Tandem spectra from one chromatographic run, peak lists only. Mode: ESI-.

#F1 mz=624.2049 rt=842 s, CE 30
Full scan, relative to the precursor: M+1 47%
468.818 100
316.950 95
259.798 87
213.114 84
138.105 84

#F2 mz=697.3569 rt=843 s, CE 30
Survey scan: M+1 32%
683.689 89
464.679 100
260.209 83
153.047 83
123.064 77
91.870 74
66.028 80

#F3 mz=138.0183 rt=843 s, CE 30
68.249 100
64.977 81
61.505 75

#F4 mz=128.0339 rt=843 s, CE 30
116.736 100
62.544 89
52.100 83

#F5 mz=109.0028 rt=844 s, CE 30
90.706 100
56.071 76

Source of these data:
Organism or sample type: Mus musculus
MS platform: Thermo Q Exactive Orbitrap
Sample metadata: treatment: unilateral ischemia-reperfusion (UIR); time: day 21 after surgery; method: negative mode; strain: C57BL/6; material: kidney; surgery: UIR
Dataset: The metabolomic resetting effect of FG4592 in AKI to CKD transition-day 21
